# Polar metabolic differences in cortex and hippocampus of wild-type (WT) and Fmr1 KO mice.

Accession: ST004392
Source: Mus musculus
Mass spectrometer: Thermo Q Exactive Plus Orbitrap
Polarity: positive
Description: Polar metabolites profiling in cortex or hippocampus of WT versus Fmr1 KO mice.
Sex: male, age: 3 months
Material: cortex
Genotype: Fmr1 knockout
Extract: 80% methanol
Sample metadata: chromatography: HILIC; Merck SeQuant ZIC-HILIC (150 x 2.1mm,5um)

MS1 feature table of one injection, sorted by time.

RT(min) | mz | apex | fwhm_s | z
1.58 | 270.279 | 6.3e4 | 27 | -
1.58 | 812.654 | 6.2e4 | 14 | -
1.58 | 592.324 | 5.7e4 | 16 | -
1.58 | 649.518 | 3.9e4 | 14 | -
1.61 | 454.155 | 5.4e5 | 16 | 1
1.61 | 710.592 | 3.3e5 | 14 | 1
1.61 | 918.484 | 2.4e5 | 16 | 2
1.61 | 186.076 | 2.3e5 | 22 | -
1.61 | 890.656 | 2.1e5 | 25 | 1
1.61 | 197.044 | 1.9e5 | 14 | -
1.61 | 546.524 | 1.5e5 | 14 | 1
1.61 | 928.005 | 1.4e5 | 14 | 2
1.61 | 369.351 | 1.3e5 | 20 | -
1.61 | 882.732 | 1.0e5 | 20 | 1
1.61 | 196.060 | 9.6e4 | 19 | -
1.61 | 922.784 | 9.4e4 | 32 | -
1.61 | 936.518 | 9.3e4 | 16 | 2
1.61 | 564.535 | 8.6e4 | 20 | -
1.61 | 276.097 | 6.7e4 | 12 | -
1.61 | 401.341 | 5.8e4 | 17 | -
1.61 | 873.647 | 5.6e4 | 10 | -
1.61 | 178.050 | 5.4e4 | 12 | -
1.61 | 98.060 | 5.1e4 | 17 | -
1.61 | 944.769 | 4.7e4 | 7 | -
1.61 | 972.797 | 4.5e4 | 13 | -
1.63 | 728.603 | 5.8e5 | 22 | -
1.63 | 204.087 | 3.3e5 | 23 | -
1.63 | 138.055 | 2.7e5 | 22 | -
1.63 | 910.486 | 1.5e5 | 17 | -
1.63 | 102.221 | 1.1e5 | 19 | -
1.63 | 571.286 | 1.0e5 | 29 | -
1.63 | 167.034 | 9.7e4 | 16 | -
1.63 | 102.165 | 9.6e4 | 19 | -
1.63 | 415.211 | 8.6e4 | 19 | -
1.63 | 576.571 | 7.5e4 | 16 | -
1.63 | 214.071 | 7.4e4 | 17 | -
1.63 | 232.082 | 7.2e4 | 12 | -
1.63 | 164.307 | 6.9e4 | 7 | -
1.63 | 385.306 | 6.5e4 | 13 | -
1.63 | 281.247 | 6.4e4 | 23 | -
1.63 | 819.287 | 6.1e4 | 14 | -
1.63 | 102.277 | 5.6e4 | 10 | -
1.65 | 303.232 | 9.9e4 | 14 | -
1.65 | 395.292 | 7.8e4 | 22 | -
1.65 | 897.772 | 7.3e4 | 20 | 1
1.65 | 930.482 | 7.2e4 | 20 | -
1.65 | 385.273 | 7.1e4 | 25 | -
1.68 | 933.508 | 1.8e5 | 22 | 2
1.68 | 860.313 | 1.6e5 | 13 | -
1.68 | 286.237 | 1.2e5 | 30 | -
1.68 | 304.175 | 1.2e5 | 23 | -
1.68 | 368.144 | 7.1e4 | 16 | -
1.68 | 299.258 | 6.3e4 | 9 | -
1.68 | 288.199 | 6.1e4 | 10 | -
1.68 | 438.298 | 5.0e4 | 13 | -
1.68 | 357.274 | 4.9e4 | 9 | -
1.70 | 920.997 | 4.6e5 | 22 | 1
1.70 | 263.200 | 3.7e5 | 14 | 1
1.70 | 284.295 | 2.5e5 | 36 | -
1.70 | 910.989 | 1.7e5 | 16 | -
1.70 | 313.273 | 1.2e5 | 35 | -
1.70 | 526.314 | 1.1e5 | 27 | -
1.70 | 872.644 | 9.0e4 | 20 | -
1.70 | 923.788 | 8.1e4 | 26 | -
1.70 | 253.216 | 7.5e4 | 32 | -
1.70 | 168.065 | 7.0e4 | 29 | -
1.70 | 526.377 | 6.5e4 | 25 | -
1.70 | 581.308 | 5.9e4 | 12 | -
1.70 | 215.055 | 5.7e4 | 9 | -
1.70 | 604.296 | 5.7e4 | 14 | -
1.73 | 570.282 | 3.5e5 | 25 | -
1.73 | 584.327 | 1.1e5 | 30 | -
1.73 | 297.242 | 8.4e4 | 36 | -
1.73 | 348.201 | 7.1e4 | 19 | -
1.73 | 526.293 | 6.9e4 | 22 | -
1.73 | 251.200 | 6.2e4 | 25 | -
1.73 | 556.296 | 4.9e4 | 7 | -
1.75 | 361.273 | 4.2e5 | 23 | 1
1.75 | 921.500 | 1.8e5 | 22 | -
1.75 | 601.334 | 1.6e5 | 32 | -
1.75 | 896.769 | 1.2e5 | 32 | -
1.75 | 279.232 | 9.6e4 | 20 | -
1.75 | 524.298 | 8.9e4 | 19 | -
1.75 | 480.308 | 7.7e4 | 20 | -
1.75 | 573.303 | 7.1e4 | 23 | -
1.75 | 622.306 | 6.7e4 | 14 | -
1.75 | 175.131 | 4.3e4 | 10 | -
1.75 | 466.329 | 4.2e4 | 9 | -
1.77 | 482.324 | 2.3e5 | 30 | -
1.77 | 159.065 | 1.1e5 | 12 | -
1.77 | 271.154 | 9.6e4 | 13 | -
1.77 | 923.486 | 9.1e4 | 27 | 2
1.77 | 345.274 | 8.5e4 | 10 | -
1.77 | 309.227 | 8.4e4 | 16 | -
1.77 | 528.514 | 6.7e4 | 12 | -
1.77 | 426.358 | 6.2e4 | 16 | -
1.80 | 299.200 | 5.5e5 | 13 | 1
1.80 | 530.529 | 4.4e5 | 19 | 1
1.80 | 352.248 | 4.3e5 | 12 | 1
1.80 | 449.348 | 3.8e5 | 19 | -
1.80 | 583.324 | 3.0e5 | 33 | -
1.80 | 233.153 | 2.7e5 | 13 | -
1.80 | 247.133 | 2.0e5 | 12 | -
1.80 | 454.292 | 1.7e5 | 25 | -
1.80 | 272.258 | 1.4e5 | 26 | -
1.80 | 452.221 | 1.2e5 | 12 | -
1.80 | 214.216 | 1.1e5 | 17 | -
1.80 | 324.202 | 8.9e4 | 14 | -
1.80 | 211.133 | 8.8e4 | 20 | -
1.80 | 236.113 | 8.0e4 | 12 | -
1.80 | 284.961 | 7.9e4 | 20 | -
1.80 | 398.326 | 7.3e4 | 20 | -
1.80 | 83.086 | 6.8e4 | 13 | -
1.80 | 192.138 | 6.4e4 | 19 | -
1.80 | 271.205 | 6.1e4 | 9 | -
1.80 | 289.216 | 5.9e4 | 7 | -
1.80 | 222.116 | 5.8e4 | 10 | -
1.80 | 120.089 | 5.1e4 | 17 | -
1.82 | 255.159 | 5.3e5 | 10 | -
1.82 | 292.202 | 5.2e5 | 16 | 1
1.82 | 279.093 | 5.1e5 | 15 | -
1.82 | 135.080 | 3.7e5 | 180 | -
1.82 | 113.060 | 3.5e5 | 16 | -
1.82 | 237.148 | 3.4e5 | 16 | -
1.82 | 544.339 | 2.1e5 | 27 | 1
1.82 | 398.290 | 2.0e5 | 13 | -
1.82 | 243.185 | 1.8e5 | 15 | -
1.82 | 621.303 | 1.8e5 | 23 | -
1.82 | 272.185 | 1.6e5 | 12 | -
1.82 | 191.143 | 1.6e5 | 16 | -
1.82 | 603.293 | 1.6e5 | 29 | -
1.82 | 400.342 | 1.6e5 | 19 | -
1.82 | 195.138 | 1.5e5 | 19 | -
1.82 | 562.302 | 1.3e5 | 16 | -
1.82 | 163.075 | 1.2e5 | 16 | -
1.82 | 326.163 | 9.7e4 | 22 | -
1.82 | 244.227 | 9.7e4 | 22 | -
1.82 | 520.313 | 9.4e4 | 12 | -
1.82 | 133.076 | 8.8e4 | 10 | -
1.82 | 391.188 | 8.3e4 | 10 | -
1.82 | 213.138 | 8.3e4 | 9 | -
1.82 | 223.169 | 7.9e4 | 20 | -
1.82 | 568.339 | 7.6e4 | 22 | -
1.82 | 924.798 | 7.3e4 | 29 | -
1.82 | 286.958 | 7.3e4 | 12 | -
1.82 | 254.211 | 7.2e4 | 9 | -
1.82 | 295.226 | 6.9e4 | 22 | -
1.82 | 173.132 | 6.7e4 | 19 | -
1.82 | 93.070 | 6.7e4 | 19 | -
1.82 | 282.279 | 6.1e4 | 39 | -
1.82 | 386.275 | 5.9e4 | 9 | -
1.82 | 602.338 | 5.3e4 | 20 | -
1.82 | 932.495 | 5.0e4 | 16 | -
1.85 | 168.069 | 3.8e5 | 7 | -
1.85 | 195.102 | 3.4e5 | 14 | -
1.85 | 200.201 | 3.4e5 | 17 | -
1.85 | 172.112 | 3.3e5 | 7 | -
1.85 | 205.122 | 2.8e5 | 12 | -
1.85 | 494.324 | 2.7e5 | 20 | 1
1.85 | 111.092 | 2.6e5 | 17 | -
1.85 | 288.253 | 2.0e5 | 20 | -
1.85 | 101.060 | 1.8e5 | 20 | -
1.85 | 149.060 | 1.8e5 | 13 | -
1.85 | 555.293 | 1.7e5 | 23 | -
1.85 | 130.050 | 1.6e5 | 9 | -
1.85 | 219.138 | 1.6e5 | 19 | -
1.85 | 172.169 | 1.6e5 | 19 | -
1.85 | 265.143 | 1.3e5 | 10 | -
1.85 | 131.064 | 1.1e5 | 17 | -
1.85 | 137.096 | 1.1e5 | 22 | -
1.85 | 198.128 | 1.0e5 | 16 | -
1.85 | 123.117 | 9.7e4 | 20 | -
1.85 | 177.127 | 9.5e4 | 17 | -
1.85 | 290.074 | 9.5e4 | 9 | -
1.85 | 135.117 | 9.3e4 | 29 | -
1.85 | 342.248 | 8.3e4 | 12 | -
1.85 | 99.044 | 7.8e4 | 16 | -
1.85 | 272.222 | 7.7e4 | 10 | -
1.85 | 182.190 | 7.6e4 | 15 | -
1.85 | 125.096 | 7.2e4 | 22 | -
1.85 | 483.328 | 7.0e4 | 22 | -
1.85 | 112.087 | 6.9e4 | 12 | -
1.85 | 87.092 | 6.9e4 | 10 | -
1.85 | 221.154 | 6.9e4 | 19 | -
1.85 | 423.131 | 6.8e4 | 9 | -
1.85 | 161.132 | 6.7e4 | 19 | -
1.85 | 217.122 | 6.7e4 | 14 | -
1.85 | 785.310 | 6.4e4 | 10 | -
1.85 | 235.133 | 5.9e4 | 16 | -
1.85 | 197.154 | 5.8e4 | 12 | -
1.85 | 295.211 | 5.8e4 | 6 | -
1.85 | 203.107 | 5.2e4 | 12 | -
1.85 | 332.279 | 4.8e4 | 10 | -
1.87 | 408.162 | 4.2e5 | 12 | -
1.87 | 107.049 | 2.5e5 | 19 | -
1.87 | 109.101 | 1.9e5 | 25 | -
1.87 | 95.086 | 1.7e5 | 23 | -
1.87 | 167.070 | 1.5e5 | 17 | -
1.87 | 111.081 | 1.3e5 | 22 | -
1.87 | 201.127 | 1.2e5 | 15 | -
1.87 | 193.122 | 1.2e5 | 32 | -
1.87 | 149.096 | 9.9e4 | 20 | -
1.87 | 139.075 | 9.8e4 | 17 | -
1.87 | 161.096 | 9.0e4 | 77 | -
1.87 | 107.086 | 8.9e4 | 23 | -
1.87 | 520.340 | 8.9e4 | 26 | -
1.87 | 125.107 | 8.4e4 | 19 | -
1.87 | 153.091 | 7.8e4 | 23 | -
1.87 | 117.070 | 7.7e4 | 17 | -
1.87 | 181.122 | 7.4e4 | 20 | -
1.87 | 234.077 | 7.1e4 | 10 | -
1.87 | 167.107 | 7.0e4 | 20 | -
1.87 | 325.222 | 6.9e4 | 7 | -
1.87 | 225.148 | 6.9e4 | 20 | -
1.87 | 151.112 | 6.8e4 | 19 | -
1.87 | 232.170 | 5.9e4 | 9 | -
1.87 | 267.159 | 4.7e4 | 12 | -
1.90 | 123.081 | 4.9e5 | 17 | 1
1.90 | 230.211 | 3.5e5 | 15 | -
1.90 | 204.105 | 3.2e5 | 9 | -
1.90 | 468.308 | 2.7e5 | 19 | 1
1.90 | 370.295 | 2.3e5 | 17 | -
1.90 | 281.196 | 1.9e5 | 12 | -
1.90 | 97.065 | 1.9e5 | 20 | -
1.90 | 267.195 | 1.6e5 | 10 | -
1.90 | 637.297 | 1.5e5 | 13 | 2
1.90 | 179.107 | 1.4e5 | 17 | -
1.90 | 344.254 | 1.2e5 | 12 | -
1.90 | 169.086 | 1.1e5 | 19 | -
1.90 | 105.070 | 1.1e5 | 27 | -
1.90 | 424.215 | 1.1e5 | 10 | -
1.90 | 141.091 | 1.1e5 | 19 | -
1.90 | 139.112 | 9.9e4 | 20 | -
1.90 | 81.070 | 9.3e4 | 25 | -
1.90 | 179.143 | 8.5e4 | 15 | -
1.90 | 207.138 | 8.4e4 | 17 | -
1.90 | 155.107 | 8.3e4 | 23 | -
1.90 | 175.112 | 7.9e4 | 19 | -
1.90 | 127.123 | 7.5e4 | 17 | -
1.90 | 235.169 | 7.4e4 | 20 | -
1.90 | 144.138 | 7.4e4 | 19 | -
1.90 | 125.071 | 7.1e4 | 17 | -
1.90 | 217.107 | 7.0e4 | 10 | -
1.90 | 197.117 | 6.5e4 | 7 | -
1.90 | 249.185 | 6.5e4 | 20 | -
1.90 | 242.248 | 6.0e4 | 33 | -
1.90 | 169.122 | 4.7e4 | 7 | -
1.92 | 301.216 | 2.5e5 | 13 | 1
1.92 | 118.065 | 2.3e5 | 32 | -
1.92 | 237.170 | 1.6e5 | 10 | -
1.92 | 328.233 | 1.3e5 | 12 | -
1.92 | 230.248 | 1.3e5 | 20 | -
1.92 | 311.206 | 1.2e5 | 12 | -
1.92 | 285.206 | 1.2e5 | 13 | -
1.92 | 240.232 | 9.5e4 | 36 | -
1.92 | 209.154 | 8.7e4 | 23 | -
1.92 | 212.201 | 8.0e4 | 15 | -
1.92 | 165.091 | 7.2e4 | 17 | -
1.92 | 506.297 | 6.6e4 | 9 | -
1.92 | 303.173 | 6.4e4 | 6 | -
1.92 | 900.798 | 5.7e4 | 25 | -
1.94 | 337.237 | 3.0e5 | 13 | 1
1.94 | 372.310 | 2.0e5 | 15 | -
1.94 | 343.295 | 1.7e5 | 13 | -
1.94 | 698.288 | 1.3e5 | 10 | -
1.94 | 213.148 | 1.2e5 | 12 | -
1.94 | 109.065 | 8.3e4 | 20 | -
1.94 | 265.216 | 7.0e4 | 9 | -
1.94 | 149.132 | 6.7e4 | 23 | -
1.94 | 159.117 | 4.7e4 | 9 | -
1.97 | 267.180 | 4.4e5 | 9 | 1
1.97 | 319.226 | 3.9e5 | 13 | 1
1.97 | 198.185 | 3.0e5 | 9 | -
1.97 | 103.956 | 2.6e5 | 15 | -
1.97 | 121.101 | 2.1e5 | 17 | -
1.97 | 146.118 | 2.0e5 | 9 | -
1.97 | 274.274 | 2.0e5 | 19 | -
1.97 | 132.102 | 1.7e5 | 49 | -
1.97 | 208.170 | 1.3e5 | 7 | -
1.97 | 216.196 | 1.2e5 | 13 | -
1.97 | 115.076 | 1.1e5 | 17 | -
1.97 | 342.264 | 1.1e5 | 9 | -
1.97 | 183.102 | 9.1e4 | 26 | -
1.97 | 181.159 | 9.1e4 | 13 | -
1.97 | 237.196 | 8.6e4 | 22 | -
1.97 | 600.360 | 8.1e4 | 6 | -
1.97 | 416.373 | 8.0e4 | 17 | -
1.97 | 169.134 | 7.9e4 | 13 | -
1.97 | 316.284 | 7.0e4 | 26 | -
1.97 | 172.133 | 6.6e4 | 62 | -
1.97 | 472.313 | 5.6e4 | 6 | -
1.97 | 199.170 | 5.2e4 | 7 | -
1.99 | 223.154 | 4.3e5 | 9 | -
1.99 | 279.170 | 4.2e5 | 9 | 1
1.99 | 305.153 | 2.5e5 | 7 | -
1.99 | 180.175 | 2.3e5 | 7 | -
1.99 | 684.273 | 2.2e5 | 13 | 1
1.99 | 526.258 | 1.4e5 | 9 | -
1.99 | 297.191 | 1.1e5 | 7 | -
1.99 | 431.286 | 1.0e5 | 7 | -
1.99 | 163.148 | 1.0e5 | 12 | -
1.99 | 314.217 | 9.9e4 | 7 | -
1.99 | 257.222 | 9.6e4 | 10 | -
1.99 | 174.058 | 7.9e4 | 6 | -
1.99 | 388.254 | 7.8e4 | 9 | -
1.99 | 209.117 | 7.6e4 | 13 | -
1.99 | 458.297 | 7.5e4 | 6 | -
2.02 | 245.186 | 6.3e5 | 7 | -
2.02 | 156.138 | 6.3e5 | 16 | 1
2.02 | 353.232 | 4.4e5 | 7 | 1
2.02 | 316.248 | 3.9e5 | 10 | 1
2.02 | 392.185 | 2.0e5 | 6 | -
2.02 | 556.313 | 1.4e5 | 10 | -
2.02 | 316.223 | 1.3e5 | 7 | -
2.02 | 323.109 | 1.2e5 | 6 | -
2.02 | 328.248 | 1.2e5 | 9 | -
2.02 | 574.233 | 1.2e5 | 7 | -
2.02 | 184.170 | 8.4e4 | 9 | -
2.02 | 386.290 | 8.1e4 | 7 | -
2.04 | 121.029 | 6.3e5 | 9 | -
2.04 | 566.551 | 5.3e5 | 9 | 1
2.04 | 212.165 | 3.8e5 | 7 | -
2.04 | 253.165 | 3.6e5 | 7 | -
2.04 | 583.198 | 2.8e5 | 9 | -
2.04 | 263.142 | 2.6e5 | 7 | -
2.04 | 197.045 | 2.2e5 | 9 | -
2.04 | 256.081 | 2.2e5 | 9 | -
2.04 | 264.268 | 2.1e5 | 35 | -
2.04 | 150.058 | 1.8e5 | 9 | -
2.04 | 196.060 | 1.5e5 | 9 | -
2.04 | 265.155 | 1.4e5 | 7 | -
2.04 | 287.142 | 1.4e5 | 10 | -
2.04 | 576.572 | 1.4e5 | 6 | -
2.04 | 314.232 | 1.4e5 | 9 | -
2.04 | 179.034 | 1.2e5 | 10 | -
2.04 | 167.034 | 1.2e5 | 7 | -
2.04 | 360.274 | 1.2e5 | 9 | -
2.04 | 232.082 | 1.1e5 | 6 | -
2.04 | 559.346 | 1.1e5 | 6 | -
2.04 | 654.270 | 9.5e4 | 6 | -
2.06 | 318.181 | 6.1e5 | 12 | 1
2.06 | 239.148 | 5.7e5 | 7 | -
2.06 | 198.149 | 4.2e5 | 4 | -
2.06 | 238.107 | 4.2e5 | 6 | -
2.06 | 288.217 | 4.0e5 | 7 | -
2.06 | 275.142 | 4.0e5 | 6 | -
2.06 | 209.138 | 3.7e5 | 7 | -
2.06 | 204.123 | 3.3e5 | 6 | -
2.06 | 316.103 | 2.7e5 | 9 | -
2.06 | 151.039 | 2.5e5 | 7 | -
2.06 | 373.244 | 2.2e5 | 6 | -
2.06 | 714.281 | 1.8e5 | 12 | -
2.06 | 166.086 | 1.8e5 | 31 | -
2.06 | 334.113 | 1.6e5 | 7 | -
2.06 | 208.097 | 1.6e5 | 13 | -
2.06 | 332.243 | 1.6e5 | 7 | -
2.06 | 882.225 | 1.6e5 | 12 | -
2.06 | 302.207 | 1.5e5 | 9 | -
2.06 | 328.223 | 1.4e5 | 7 | -
2.06 | 192.102 | 1.4e5 | 6 | -
2.06 | 812.368 | 1.4e5 | 7 | -
2.06 | 344.182 | 1.4e5 | 7 | -
2.06 | 213.123 | 1.4e5 | 33 | -
2.06 | 89.060 | 1.3e5 | 61 | -
2.06 | 214.071 | 1.3e5 | 6 | -
2.06 | 745.250 | 1.2e5 | 9 | -
2.06 | 990.340 | 1.2e5 | 9 | -
2.06 | 385.245 | 1.1e5 | 7 | -
2.06 | 446.261 | 1.0e5 | 9 | -
2.06 | 407.229 | 9.9e4 | 6 | -
2.06 | 133.086 | 9.3e4 | 15 | -
2.06 | 288.192 | 9.3e4 | 9 | -
2.06 | 227.128 | 8.5e4 | 16 | -
2.06 | 654.344 | 7.9e4 | 13 | -
2.06 | 826.381 | 7.4e4 | 7 | -
2.06 | 381.188 | 7.2e4 | 7 | -
2.06 | 174.149 | 6.7e4 | 9 | -
2.06 | 184.061 | 6.3e4 | 6 | -
2.06 | 414.333 | 5.4e4 | 6 | -
2.09 | 529.298 | 5.1e5 | 10 | 1
2.09 | 647.343 | 3.3e5 | 9 | 1
2.09 | 749.994 | 2.8e5 | 7 | -
2.09 | 789.414 | 2.5e5 | 10 | -
2.09 | 393.213 | 2.3e5 | 6 | -
2.09 | 714.330 | 2.1e5 | 9 | -
2.09 | 354.148 | 1.6e5 | 7 | -
2.09 | 744.679 | 1.6e5 | 12 | -
2.09 | 681.951 | 1.5e5 | 15 | -
2.09 | 423.260 | 1.3e5 | 9 | -
2.09 | 158.118 | 1.3e5 | 10 | -
2.09 | 228.123 | 1.3e5 | 16 | -
2.09 | 318.202 | 1.1e5 | 7 | -
2.09 | 882.168 | 1.0e5 | 7 | -
2.09 | 684.088 | 7.8e4 | 10 | -
2.09 | 730.166 | 6.2e4 | 12 | -
2.11 | 714.377 | 2.6e5 | 10 | -
2.11 | 652.213 | 2.5e5 | 9 | -
2.11 | 789.468 | 2.1e5 | 9 | -
2.11 | 411.170 | 2.0e5 | 15 | -
2.11 | 749.944 | 1.9e5 | 9 | -
